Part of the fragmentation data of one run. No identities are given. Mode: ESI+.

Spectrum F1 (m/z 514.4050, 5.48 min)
m/z       I(rel)
===================
286.144   8
313.294   9
371.148   6
399.144   16
402.191   15
423.225   7
432.182   11
449.208   10
450.194   20
498.249   61
499.254   16
500.244   8
512.398   8
514.400   100

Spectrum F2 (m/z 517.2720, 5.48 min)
m/z       I(rel)
===================
354.206   27
382.201   24
399.143   26
406.203   31
422.194   25
423.202   31
424.210   31
432.180   38
449.205   40
450.192   77
498.248   100
499.254   47
500.248   44
517.273   52

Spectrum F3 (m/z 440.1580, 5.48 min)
m/z       I(rel)
===================
161.094   54
312.209   100
381.100   27
383.095   26
384.120   33
390.134   62
397.194   30
408.148   39
412.177   29
422.146   55
422.197   35
423.056   31
423.158   39
423.292   31

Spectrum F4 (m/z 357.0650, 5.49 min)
m/z       I(rel)
===================
260.125   29
274.141   37
278.248   59
296.259   52
311.091   33
312.129   42
312.248   56
314.263   44
329.103   32
330.134   30
339.084   63
339.117   41
340.119   100
342.261   42

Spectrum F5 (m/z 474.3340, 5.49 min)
m/z       I(rel)
===================
142.087   10
296.259   14
324.252   10
342.264   22
350.304   10
368.316   23
396.311   22
410.324   14
414.322   100
415.324   26
428.336   44
429.341   12
456.334   38
457.339   11

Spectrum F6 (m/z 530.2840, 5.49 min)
m/z       I(rel)
===================
260.162   37
261.174   30
311.090   45
413.149   48
413.173   44
437.248   24
441.189   32
512.248   39
512.271   57
513.253   33
514.277   25
515.284   27
528.371   25
530.286   100

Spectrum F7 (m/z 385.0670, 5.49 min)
m/z       I(rel)
===================
130.119   30
273.075   57
278.245   67
283.058   64
296.257   60
301.070   100
311.056   39
311.090   37
320.259   71
329.067   97
339.087   71
357.095   47
366.264   31
367.082   56

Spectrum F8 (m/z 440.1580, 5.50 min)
m/z       I(rel)
===================
269.153   14
312.206   100
313.211   29
326.107   16
338.131   24
338.174   15
361.093   14
390.132   25
398.134   49
408.147   16
422.157   22
422.284   40
422.306   17
423.290   21

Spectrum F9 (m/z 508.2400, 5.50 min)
m/z       I(rel)
===================
236.147   44
368.182   100
408.148   53
409.137   37
409.162   32
438.155   35
439.166   33
440.170   87
442.169   32
490.221   63
492.241   34
492.339   44
493.263   32
508.237   84

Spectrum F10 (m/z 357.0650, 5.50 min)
m/z       I(rel)
===================
227.072   8
245.077   20
255.069   9
255.098   13
273.076   15
283.097   10
296.262   11
301.106   9
311.089   45
312.090   8
329.103   12
339.087   100
340.092   29
340.125   21

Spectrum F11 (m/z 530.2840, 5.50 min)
m/z       I(rel)
===================
311.096   48
413.154   39
418.184   49
419.232   54
437.240   52
441.185   81
452.237   35
472.367   46
500.211   36
512.261   90
513.255   43
514.306   79
514.334   74
530.280   100

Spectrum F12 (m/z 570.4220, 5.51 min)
m/z       I(rel)
===================
327.119   64
426.325   100
441.240   69
442.237   60
473.248   59
483.332   58

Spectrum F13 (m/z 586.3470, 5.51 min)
m/z       I(rel)
===================
295.059   17
309.111   21
354.133   39
405.169   25
407.183   15
433.167   23
450.192   22
468.202   65
469.204   27
471.250   37
472.253   20
567.307   100
568.311   62
569.312   15

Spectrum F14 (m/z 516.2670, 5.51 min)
m/z       I(rel)
===================
310.144   12
387.213   9
402.191   31
404.188   13
405.193   9
413.161   22
414.162   14
423.221   10
424.209   12
432.180   16
449.208   12
498.249   100
499.254   39
500.248   11

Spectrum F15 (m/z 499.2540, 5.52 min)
m/z       I(rel)
===================
236.149   15
313.128   7
356.186   19
357.188   9
384.183   7
402.192   36
403.198   16
423.168   11
439.085   16
439.105   11
472.328   19
480.237   10
482.241   8
499.253   100

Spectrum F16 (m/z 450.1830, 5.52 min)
m/z       I(rel)
===================
201.056   61
286.150   81
314.136   87
325.177   100
389.176   39
405.172   75
410.152   48
410.195   35
422.204   42
432.174   38
433.158   77
433.179   39
434.156   66
434.340   80

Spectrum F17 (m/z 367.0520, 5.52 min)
m/z       I(rel)
===================
239.158   10
255.063   17
283.061   49
283.262   19
284.057   11
308.261   11
311.053   100
312.064   20
316.209   15
321.080   28
323.099   19
339.085   17
340.318   29
351.118   20

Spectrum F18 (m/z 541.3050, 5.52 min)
m/z       I(rel)
===================
222.038   27
223.048   33
224.054   100
302.103   47
356.147   47
357.150   50
423.228   24
482.286   39
485.227   75
523.281   50
523.316   89
524.313   24
525.291   24
525.323   26

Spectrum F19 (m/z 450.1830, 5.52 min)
m/z       I(rel)
===================
251.081   57
270.135   39
286.147   65
315.158   46
325.180   89
383.098   41
405.173   38
432.179   66
433.169   38
433.195   51
434.155   52
434.184   82
434.334   100
450.179   80

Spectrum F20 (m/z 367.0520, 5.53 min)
m/z       I(rel)
===================
252.199   12
278.243   13
281.043   19
283.059   42
283.264   16
307.265   32
308.267   13
311.056   31
316.214   20
339.203   12
340.309   14
349.119   16
351.124   100
353.124   13

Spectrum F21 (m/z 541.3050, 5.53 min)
m/z       I(rel)
===================
142.124   23
224.054   100
302.101   27
356.139   27
411.194   19
482.289   37
483.289   30
485.228   59
486.229   23
495.284   22
523.268   59
523.315   66
524.300   19
525.299   36

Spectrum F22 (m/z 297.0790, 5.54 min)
m/z       I(rel)
===================
167.060   14
195.055   100
196.058   16
224.109   5
251.119   73
252.122   14
269.127   12
270.039   5
270.131   3
279.112   70
280.116   13
281.044   14
297.079   5

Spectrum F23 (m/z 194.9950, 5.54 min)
m/z       I(rel)
===================
116.050   5
140.050   100
141.043   6
141.055   12
146.054   5
152.106   6
165.069   6
166.074   5
167.061   87
168.066   16
180.068   9
180.090   5
181.063   5
181.087   5

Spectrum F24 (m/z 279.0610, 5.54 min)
m/z       I(rel)
===================
135.079   9
155.081   9
180.100   11
192.140   10
201.047   100
202.051   29
222.058   8
227.151   8
234.138   13
253.085   10
260.128   8
262.129   8
263.137   15
264.193   9

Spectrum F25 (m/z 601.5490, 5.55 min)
m/z       I(rel)
===================
325.104   10
393.096   31
407.114   11
410.132   11
421.163   51
422.169   16
466.185   100
467.191   26
484.196   12
566.273   15
583.275   16
583.307   67
584.305   41
585.319   29

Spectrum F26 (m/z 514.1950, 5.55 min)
m/z       I(rel)
===================
326.139   19
387.214   36
398.170   15
402.187   26
454.196   23
454.224   20
471.227   15
474.139   21
484.197   17
496.194   15
496.233   22
496.298   16
498.249   44
512.395   100

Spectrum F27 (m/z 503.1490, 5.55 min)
m/z       I(rel)
===================
233.155   67
233.169   100
388.134   72
400.178   25
408.308   25
429.311   47
439.092   100
440.094   30
464.165   24
485.303   62
485.329   25
487.247   24
487.335   27
488.203   22

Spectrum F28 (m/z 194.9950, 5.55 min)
m/z       I(rel)
===================
140.050   100
165.068   80
166.076   32
167.057   31
167.086   26
169.065   20
169.097   63
179.079   28
179.093   37
180.067   46
180.089   61
181.016   17
181.096   71
182.114   39

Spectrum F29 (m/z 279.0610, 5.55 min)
m/z       I(rel)
===================
164.108   11
179.086   8
201.046   100
202.050   10
209.063   7
223.127   7
225.096   10
226.087   8
237.087   8
239.098   7
253.082   9
262.115   7
264.176   9
264.197   19

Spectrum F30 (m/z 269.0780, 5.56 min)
m/z       I(rel)
===================
136.060   11
163.002   10
197.092   13
213.056   11
224.105   20
225.095   10
227.077   23
243.061   10
243.101   11
251.077   13
251.116   19
253.053   100
254.058   13
255.066   10

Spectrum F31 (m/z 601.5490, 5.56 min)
m/z       I(rel)
===================
95.085    25
97.096    20
265.251   26
393.095   28
421.159   34
444.082   27
466.187   100
467.193   27
485.223   25
583.305   78
584.304   44
585.290   25
585.321   34
586.312   41

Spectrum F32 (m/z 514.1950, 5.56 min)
m/z       I(rel)
===================
326.138   25
328.123   26
387.212   100
398.165   23
402.194   50
413.156   38
454.212   23
474.138   22
497.256   26
498.246   85
498.336   22
499.263   27
512.385   48
512.405   33

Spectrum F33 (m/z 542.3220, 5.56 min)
m/z       I(rel)
===================
251.120   24
269.121   11
279.110   66
280.118   17
348.167   32
349.181   17
368.136   10
408.151   10
484.277   13
511.198   8
525.285   9
526.356   9
527.295   18
542.327   100

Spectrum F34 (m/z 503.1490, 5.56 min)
m/z       I(rel)
===================
247.183   19
250.104   11
352.221   13
388.090   12
388.139   61
395.237   17
413.313   100
414.320   63
429.309   28
430.312   12
439.094   20
485.295   13
485.340   13
487.304   13

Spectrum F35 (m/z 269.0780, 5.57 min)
m/z       I(rel)
===================
129.066   42
158.070   40
225.057   30
227.087   88
228.065   42
229.122   39
236.096   42
243.106   35
250.190   36
251.123   41
253.040   44
253.051   100
254.054   42
255.064   35

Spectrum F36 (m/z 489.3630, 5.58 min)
m/z       I(rel)
===================
156.102   18
296.259   12
342.264   22
364.321   10
382.332   26
410.327   24
424.343   20
428.338   100
429.341   36
442.354   50
443.358   18
470.348   38
471.351   16
489.361   34

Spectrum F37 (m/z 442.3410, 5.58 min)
m/z       I(rel)
===================
128.107   9
188.127   10
296.260   9
352.322   27
364.320   27
368.351   10
382.331   100
383.335   23
386.362   12
412.341   12
423.293   15
424.343   34
425.343   9
428.374   17

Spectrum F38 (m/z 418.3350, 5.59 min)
m/z       I(rel)
===================
133.030   32
160.097   56
264.121   100
274.181   38
301.144   62
321.192   29
322.202   28
323.237   31
354.336   49
372.344   70
377.235   32
400.345   58
401.278   27
403.244   40

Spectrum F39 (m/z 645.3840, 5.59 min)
m/z       I(rel)
===================
424.169   17
443.203   16
468.202   15
486.213   75
487.218   26
541.270   49
542.261   17
542.290   19
567.302   17
585.316   74
586.318   25
627.329   100
628.312   22
628.345   24

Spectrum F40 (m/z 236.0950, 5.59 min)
m/z       I(rel)
===================
123.083   41
162.093   57
191.087   65
193.105   36
195.116   63
195.931   30
218.171   29
220.125   47
221.003   47
221.105   29
221.129   51
224.078   62
224.117   33
236.093   100

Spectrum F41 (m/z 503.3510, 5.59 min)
m/z       I(rel)
===================
224.093   6
233.166   8
247.181   12
266.103   9
411.300   7
413.316   70
414.321   21
424.344   6
429.310   12
439.093   28
440.094   10
458.320   6
485.334   9
503.346   100

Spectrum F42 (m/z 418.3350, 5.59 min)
m/z       I(rel)
===================
264.122   100
301.150   43
305.191   25
319.167   69
321.193   42
351.087   37
354.338   45
362.106   25
364.083   23
372.346   31
401.251   39
402.263   44
403.187   25
418.339   89

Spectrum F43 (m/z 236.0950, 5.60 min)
m/z       I(rel)
===================
149.020   50
165.063   64
175.108   53
181.097   63
195.083   57
195.117   74
197.043   70
197.128   62
205.107   69
206.101   67
207.083   78
220.066   67
220.147   60
221.130   100

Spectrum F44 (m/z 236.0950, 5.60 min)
m/z       I(rel)
===================
133.097   23
165.066   19
180.141   26
181.103   36
193.089   41
193.104   24
195.118   19
195.929   21
207.112   19
208.131   20
211.147   22
217.082   26
218.161   29
236.091   100

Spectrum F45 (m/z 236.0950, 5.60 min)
m/z       I(rel)
===================
152.996   47
179.074   44
181.103   48
193.101   82
194.110   42
195.927   44
209.114   50
209.134   42
217.080   42
219.035   85
219.066   100
220.121   87
222.078   47
223.123   52

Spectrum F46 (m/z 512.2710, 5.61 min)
m/z       I(rel)
===================
260.163   6
262.181   6
310.144   4
313.113   4
327.131   5
395.156   4
395.192   6
412.178   7
416.204   12
420.216   4
438.200   5
455.197   10
471.166   5
512.265   100

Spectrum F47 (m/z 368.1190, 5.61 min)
m/z       I(rel)
===================
167.029   18
189.092   16
191.135   16
207.057   16
222.111   21
250.105   100
310.275   20
313.101   18
313.114   17
314.119   19
321.112   31
339.125   47
350.140   20
351.120   18

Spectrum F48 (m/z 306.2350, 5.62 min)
m/z       I(rel)
===================
140.105   55
235.124   54
237.122   99
249.087   54
263.138   93
267.143   59
276.138   99
287.129   58
288.122   56
289.114   100
289.130   49
291.120   60
291.175   50
293.083   51

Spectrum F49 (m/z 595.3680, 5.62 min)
m/z       I(rel)
===================
279.204   45
354.168   50
356.186   48
454.149   42
478.222   83
479.236   31
499.277   100
550.311   43
551.336   44
557.261   71
563.191   35
577.328   68
578.329   72
579.339   53

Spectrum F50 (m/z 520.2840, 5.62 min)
m/z       I(rel)
===================
184.071   13
252.048   100
314.139   10
342.205   14
384.232   9
406.199   30
407.197   12
424.212   36
425.217   16
429.306   11
451.218   19
502.262   15
502.324   11
506.274   10

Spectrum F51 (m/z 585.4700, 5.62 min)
m/z       I(rel)
===================
164.105   24
180.102   60
279.206   67
280.210   11
408.304   7
424.137   16
426.321   100
427.328   17
468.129   9
470.236   8
567.308   11
567.366   8
569.292   9
569.354   10

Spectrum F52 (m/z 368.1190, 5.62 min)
m/z       I(rel)
===================
250.107   100
251.104   25
282.278   42
283.263   26
285.109   38
308.259   21
313.106   79
314.110   46
324.283   22
325.148   22
339.124   24
340.133   23
341.182   22
350.342   23

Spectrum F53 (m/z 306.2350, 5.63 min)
m/z       I(rel)
===================
234.087   54
235.078   54
238.114   69
263.100   54
279.092   53
281.092   57
282.144   65
288.125   100
288.160   63
289.156   70
293.091   54

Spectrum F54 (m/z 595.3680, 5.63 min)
m/z       I(rel)
===================
279.206   23
289.087   18
423.283   24
450.196   17
478.228   29
494.169   22
500.212   18
557.265   19
569.299   15
577.335   23
578.322   53
578.352   33
581.285   16
595.365   100

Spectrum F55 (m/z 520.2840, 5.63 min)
m/z       I(rel)
===================
184.074   18
206.046   18
252.050   100
406.198   21
407.202   11
423.229   14
424.213   39
425.215   15
434.195   11
436.177   13
439.071   10
480.273   14
502.265   14
520.282   34

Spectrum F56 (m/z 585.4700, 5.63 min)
m/z       I(rel)
===================
164.104   13
180.101   47
279.206   61
280.210   16
330.201   6
424.143   9
426.226   6
426.322   100
427.319   21
468.122   11
567.308   8
569.317   11
569.343   7
570.321   6

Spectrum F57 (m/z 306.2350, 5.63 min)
m/z       I(rel)
===================
208.014   43
213.093   41
222.044   41
232.082   60
235.128   47
255.111   56
263.106   50
288.123   100
288.144   65
289.137   56

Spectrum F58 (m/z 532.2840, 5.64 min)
m/z       I(rel)
===================
300.159   45
310.143   25
328.155   37
368.222   32
396.220   36
408.179   32
420.215   42
437.224   41
438.228   47
446.197   45
447.199   27
464.208   100
465.211   26
514.257   34

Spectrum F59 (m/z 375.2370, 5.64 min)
m/z       I(rel)
===================
161.102   14
244.194   100
245.194   18
261.153   26
286.162   19
301.228   46
302.230   11
315.249   18
336.158   12
343.239   16
344.245   10
347.269   21
356.147   17
368.352   11

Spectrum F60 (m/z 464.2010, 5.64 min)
m/z       I(rel)
===================
243.104   11
244.097   13
272.166   13
286.145   21
299.133   13
300.162   51
301.164   19
326.137   10
328.156   33
354.139   12
436.176   12
436.215   21
446.194   17
464.206   100

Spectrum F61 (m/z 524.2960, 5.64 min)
m/z       I(rel)
===================
183.031   7
184.069   5
206.046   28
252.051   100
253.057   9
296.249   4
344.147   7
411.145   15
424.221   5
480.277   6
481.300   5
506.269   5
507.287   6
508.282   4

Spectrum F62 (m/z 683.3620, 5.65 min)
m/z       I(rel)
===================
316.096   56
410.146   41
452.242   83
498.158   42
507.218   43
514.152   100
526.148   56
568.200   45
651.262   49
653.369   41
666.412   39
667.225   44
667.260   63
667.357   45

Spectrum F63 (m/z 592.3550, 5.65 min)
m/z       I(rel)
===================
167.142   17
259.246   22
273.070   22
288.087   100
289.092   24
366.134   34
368.216   17
394.123   19
398.199   22
413.157   18
574.318   51
574.391   16
575.313   20
576.316   31

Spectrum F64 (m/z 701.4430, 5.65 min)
m/z       I(rel)
===================
218.108   7
267.177   8
309.221   8
365.242   22
393.313   85
394.315   22
429.315   11
528.369   100
529.368   38
584.296   8
656.424   9
657.429   8
684.257   15
685.344   10

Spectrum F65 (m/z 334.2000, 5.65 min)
m/z       I(rel)
===================
167.031   12
178.086   21
181.049   14
205.085   19
234.149   25
248.164   41
250.107   100
251.089   15
251.107   25
278.170   12
307.286   11
308.125   12
316.150   16
316.228   21

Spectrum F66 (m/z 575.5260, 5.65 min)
m/z       I(rel)
===================
118.121   50
135.115   40
318.106   40
419.145   41
463.153   57
472.280   75
501.233   60
508.236   42
509.272   38
514.307   45
529.334   56
547.359   100
548.371   52
557.320   68

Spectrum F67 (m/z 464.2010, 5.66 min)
m/z       I(rel)
===================
244.095   14
257.149   11
282.147   12
286.151   74
287.153   13
299.127   14
300.161   53
301.160   14
328.156   46
354.135   12
436.208   25
446.197   26
447.196   12
464.207   100

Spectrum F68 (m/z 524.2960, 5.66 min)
m/z       I(rel)
===================
184.074   18
206.042   32
252.050   100
326.141   18
411.147   65
417.321   18
421.121   20
480.280   34
493.253   17
506.252   16
507.292   23
508.167   17
508.285   19
509.268   17

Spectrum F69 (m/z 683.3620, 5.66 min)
m/z       I(rel)
===================
184.069   33
208.070   33
232.120   41
398.228   36
407.258   55
429.217   34
554.320   45
567.302   47
579.435   34
651.274   34
656.339   40
665.391   46
666.392   41
666.433   100

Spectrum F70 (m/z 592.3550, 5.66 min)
m/z       I(rel)
===================
138.091   68
180.099   62
281.113   64
287.180   98
398.203   97
431.155   72
435.146   87
462.147   61
474.296   90
552.266   74
560.216   65
561.316   66
574.313   85
592.356   100

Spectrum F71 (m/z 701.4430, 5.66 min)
m/z       I(rel)
===================
224.164   86
308.145   47
365.241   67
393.317   95
429.308   45
487.274   43
498.345   57
516.357   46
528.370   100
556.303   49
565.229   55
587.301   62
683.467   57
685.483   49

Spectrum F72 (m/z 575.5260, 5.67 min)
m/z       I(rel)
===================
161.126   71
163.076   70
263.238   70
291.168   100
302.137   64
320.125   76
344.147   73
361.185   75
405.158   90
427.214   67
547.287   64
547.336   62
558.355   74
561.285   89

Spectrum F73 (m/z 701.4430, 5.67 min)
m/z       I(rel)
===================
299.157   23
320.247   28
393.326   25
413.253   27
430.313   38
490.241   27
498.333   38
528.364   100
586.301   23
656.426   22
668.457   31
683.455   28
684.465   30
685.523   24

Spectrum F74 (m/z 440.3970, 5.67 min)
m/z       I(rel)
===================
283.263   33
284.266   6
300.290   12
340.322   100
341.325   24

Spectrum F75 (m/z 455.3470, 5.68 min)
m/z       I(rel)
===================
144.102   100
145.105   12
148.094   10
162.112   14
194.102   21
200.127   16
312.206   11
364.285   24
365.286   5
367.284   18
368.290   6
410.362   43
411.365   13

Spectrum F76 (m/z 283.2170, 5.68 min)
m/z       I(rel)
===================
173.094   16
210.091   23
215.155   18
223.138   39
225.098   21
237.103   58
242.071   19
244.096   21
252.269   25
254.286   45
264.268   100
265.105   30
267.174   16

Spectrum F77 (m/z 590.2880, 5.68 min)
m/z       I(rel)
===================
356.075   16
374.086   52
375.089   11
412.136   36
413.143   12
430.149   100
431.151   22
444.165   27
462.174   11
470.144   15
502.169   14
526.203   14
558.234   12
572.248   17

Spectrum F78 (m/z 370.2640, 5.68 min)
m/z       I(rel)
===================
264.267   71
265.272   13
282.281   38
283.278   11
306.282   20
310.274   100
311.278   37
313.104   16
324.290   98
325.292   23
328.286   29
351.122   11
352.284   82
353.286   16

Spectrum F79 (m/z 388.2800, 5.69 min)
m/z       I(rel)
===================
164.107   9
264.269   51
266.283   9
282.281   94
283.282   21
291.210   18
310.274   100
311.277   20
324.291   38
328.284   47
329.287   14
346.293   10
370.295   62
371.301   12

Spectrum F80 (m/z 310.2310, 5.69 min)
m/z       I(rel)
===================
178.123   14
249.095   15
250.179   12
264.270   100
265.276   25
266.285   19
267.098   12
268.984   12
269.151   16
271.064   28
281.042   50
285.112   18
286.110   12
292.261   67

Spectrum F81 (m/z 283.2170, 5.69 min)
m/z       I(rel)
===================
81.071    18
135.119   19
210.092   44
222.077   22
237.103   100
240.076   16
252.271   27
255.115   23
256.137   22
264.267   88
265.092   56
266.120   16
267.061   61
268.072   20

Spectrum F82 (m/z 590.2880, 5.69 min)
m/z       I(rel)
===================
356.071   11
374.087   26
384.140   14
398.192   13
412.137   43
430.151   100
431.151   24
444.166   32
502.171   16
527.213   12
529.353   13
540.218   13
574.312   18
574.387   13

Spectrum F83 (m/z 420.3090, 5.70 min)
m/z       I(rel)
===================
105.070   86
106.073   7
146.096   8
164.107   100
165.110   14
282.278   32
283.284   8
300.289   30
301.293   7
319.228   10
384.325   13
385.334   6
402.335   29
403.340   8

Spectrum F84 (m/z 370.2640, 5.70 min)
m/z       I(rel)
===================
264.271   11
281.046   34
282.052   9
282.281   10
283.063   13
310.272   29
313.107   16
318.062   21
324.291   19
328.156   8
328.285   9
351.123   100
352.127   41
352.285   15

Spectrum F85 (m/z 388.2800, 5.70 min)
m/z       I(rel)
===================
164.109   18
223.105   15
282.281   100
283.281   30
290.138   53
291.203   42
292.208   17
310.275   87
324.294   31
328.288   61
329.292   14
370.296   64
371.304   18
388.276   28

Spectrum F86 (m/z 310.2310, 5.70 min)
m/z       I(rel)
===================
95.049    17
210.123   17
238.109   14
242.080   13
253.051   32
264.270   38
266.284   14
267.098   15
269.146   17
271.061   21
281.044   100
285.111   29
292.257   16
295.100   23

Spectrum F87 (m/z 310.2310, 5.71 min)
m/z       I(rel)
===================
95.045    21
183.081   19
212.986   19
237.129   19
253.054   20
264.270   51
269.085   16
271.056   29
280.260   18
281.045   100
282.311   24
285.110   40
292.219   16
292.261   34

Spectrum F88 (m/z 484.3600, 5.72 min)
m/z       I(rel)
===================
156.102   9
236.148   28
342.262   7
354.265   9
382.335   7
400.270   16
409.211   19
428.335   26
442.350   11
466.353   42
467.355   12
468.275   9
470.349   9
484.363   100

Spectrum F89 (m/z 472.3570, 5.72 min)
m/z       I(rel)
===================
156.104   3
162.113   6
208.118   11
209.122   6
236.149   39
237.151   5
358.258   4
408.309   5
426.321   10
444.331   18
445.335   5
454.352   49
455.354   13
472.362   100

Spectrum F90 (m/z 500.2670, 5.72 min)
m/z       I(rel)
===================
253.048   20
255.065   15
303.087   14
313.071   16
323.127   38
351.121   41
357.202   100
358.206   25
383.151   52
388.172   25
440.340   42
441.329   11
482.341   12
484.255   12

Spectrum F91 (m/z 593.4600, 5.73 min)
m/z       I(rel)
===================
140.109   100
182.117   79
319.199   92
320.203   48
321.216   49
345.185   44
361.212   41
412.248   41
438.231   35
442.265   38
455.253   52
484.276   66
562.338   50
576.331   37

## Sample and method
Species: Lecanicillium psalliotae
Acquired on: Xevo TQ MS
Sample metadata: medium: brown rice; strain: H35
Dataset: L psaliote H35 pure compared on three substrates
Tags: Hyperparasite fungi
